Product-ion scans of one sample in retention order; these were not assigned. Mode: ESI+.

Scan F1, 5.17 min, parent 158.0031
56.966,5
58.066,3
63.003,3
70.981,5
78.998,19
88.992,2
97.008,37
106.993,44
116.006,13
125.003,100

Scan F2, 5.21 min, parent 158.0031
56.966,6
58.066,3
63.003,3
70.981,5
78.998,20
88.992,2
97.008,37
106.992,48
116.006,11
125.003,100

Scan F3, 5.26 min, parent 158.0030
56.966,6
58.066,4
63.003,2
70.981,6
78.998,19
97.008,37
106.993,43
116.006,11
125.003,100

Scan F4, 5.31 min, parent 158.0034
56.966,6
58.066,4
63.003,3
70.982,6
78.998,20
88.992,2
97.008,37
106.993,43
116.006,14
117.004,3
125.003,100

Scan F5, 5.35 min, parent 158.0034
56.966,6
58.066,4
63.003,2
70.981,6
78.998,21
86.005,2
88.992,2
97.008,38
106.993,42
116.006,16
117.003,2
125.003,100
144.026,2

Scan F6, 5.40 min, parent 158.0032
56.966,7
58.066,4
63.003,2
70.981,6
78.998,18
88.992,2
97.008,36
102.092,2
106.993,43
116.006,14
117.003,2
125.003,100

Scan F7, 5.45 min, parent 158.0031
56.966,7
58.066,5
63.003,2
70.981,7
78.998,19
86.004,2
88.992,2
97.008,35
106.993,39
116.006,15
117.003,2
125.003,100
144.026,3

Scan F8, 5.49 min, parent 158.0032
56.966,8
58.066,6
70.981,8
78.998,19
86.004,3
88.992,2
97.008,38
102.092,2
106.993,44
116.006,17
117.003,2
125.003,100
144.026,3

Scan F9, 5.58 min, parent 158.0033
56.966,9
58.066,7
63.003,3
70.981,10
78.998,18
86.004,4
88.992,3
97.008,36
102.092,3
106.993,43
107.001,6
116.006,19
117.004,2
125.003,100
144.026,2

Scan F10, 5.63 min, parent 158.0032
56.966,10
58.066,8
63.003,3
70.981,10
78.998,19
86.004,2
88.992,4
97.008,40
102.092,3
106.993,44
107.001,9
116.006,23
117.004,3
123.117,2
125.003,100
144.026,3

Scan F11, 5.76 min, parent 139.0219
56.966,21
76.999,11
79.022,3
86.004,34
95.010,11
97.996,2
107.001,35
107.990,2
108.995,3
116.006,100
116.972,5
120.002,2
125.011,9

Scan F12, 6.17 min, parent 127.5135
56.966,15
57.936,4
58.944,3
62.019,4
62.991,4
69.034,4
69.898,3
71.050,4
76.999,29
79.022,7
81.071,4
82.014,3
84.016,4
84.960,49
85.964,16
86.004,100
86.956,32
86.965,13
86.994,7
95.009,33
95.995,6
96.034,3
98.985,4
100.025,24
102.971,3
104.967,3
104.974,4
104.999,14
105.039,17
107.001,28
108.995,3
109.066,3
116.006,91
116.972,14
118.035,20
125.011,4

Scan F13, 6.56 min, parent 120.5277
56.966,6
63.999,6
67.994,2
76.999,24
79.022,39
86.004,100
95.009,32

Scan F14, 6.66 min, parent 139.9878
57.936,19
74.097,16
86.004,5
98.962,5
107.998,3
108.995,4
116.972,100
117.003,10
139.988,4

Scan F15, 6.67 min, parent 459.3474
66.980,4
74.914,6
231.136,100
378.821,12
378.864,24
378.908,10
410.761,6

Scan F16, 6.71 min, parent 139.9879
57.936,16
74.097,17
86.004,2
98.962,3
99.056,3
116.006,2
116.972,100
117.004,7

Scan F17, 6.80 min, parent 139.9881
57.936,19
74.097,16
86.004,2
98.962,2
98.985,2
99.056,4
114.090,2
116.972,100
117.004,5

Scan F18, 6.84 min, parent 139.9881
57.936,18
74.097,16
98.962,4
98.985,2
99.056,4
116.972,100
139.988,3

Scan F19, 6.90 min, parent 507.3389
62.983,18
77.880,1
104.981,1
106.063,1
378.838,1
378.892,2
378.932,2
378.972,1
391.296,12
433.306,6
447.322,2
451.314,1
489.335,16
490.865,1
507.346,100

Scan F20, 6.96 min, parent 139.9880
57.936,17
74.097,24
98.962,2
99.056,5
114.089,3
116.972,100

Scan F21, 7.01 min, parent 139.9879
57.936,17
74.097,29
98.962,3
98.985,3
99.056,5
111.969,2
116.972,100
139.987,3

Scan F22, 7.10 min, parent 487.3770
231.136,54
331.077,5
378.878,7
378.916,12
481.379,5
487.375,100

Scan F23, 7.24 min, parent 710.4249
105.034,100
123.044,20
211.953,5
227.069,7
238.992,5
378.885,18
378.928,16
409.128,27
442.164,7
710.422,9

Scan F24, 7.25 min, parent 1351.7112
95.050,5
105.034,50
123.044,9
145.026,2
267.063,4
383.255,9
627.327,18
687.349,100

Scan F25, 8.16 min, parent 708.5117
57.071,25
233.107,4
251.049,4
327.078,40
378.879,4
378.918,23
378.965,7
383.141,63
439.204,77
495.266,100
551.326,41
607.392,34
663.453,99
708.510,26

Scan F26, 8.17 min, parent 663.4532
57.071,30
147.117,4
251.048,7
327.078,61
378.919,5
378.966,3
383.141,59
439.203,58
495.266,100
551.329,38
607.392,60
663.454,60

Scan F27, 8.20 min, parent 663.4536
57.071,30
90.064,2
147.116,2
251.048,3
307.111,3
327.078,51
356.818,2
378.909,10
378.957,5
383.141,48
439.205,59
495.266,100
551.326,33
607.391,52
616.950,2
663.453,62

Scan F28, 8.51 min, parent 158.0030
60.987,3
63.003,6
78.998,35
97.008,33
106.992,84
125.003,100

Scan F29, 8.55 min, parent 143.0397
56.943,3
56.966,2
60.987,7
70.013,3
72.938,3
78.998,11
79.019,14
84.960,4
88.024,6
97.008,18
101.950,5
102.014,9
113.964,3
114.966,3
120.024,100

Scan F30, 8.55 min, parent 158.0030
60.987,3
63.003,6
78.998,35
97.008,35
106.992,88
125.003,100
158.003,2

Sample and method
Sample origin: Croton meridionalis
Acquired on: Q Exactive
Preparation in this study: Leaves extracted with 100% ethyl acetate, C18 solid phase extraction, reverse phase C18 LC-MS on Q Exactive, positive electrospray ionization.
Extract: ethyl acetate (100%)
Method: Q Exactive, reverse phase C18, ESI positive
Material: leaves
Project: sdiv ecometabolomics toydataset
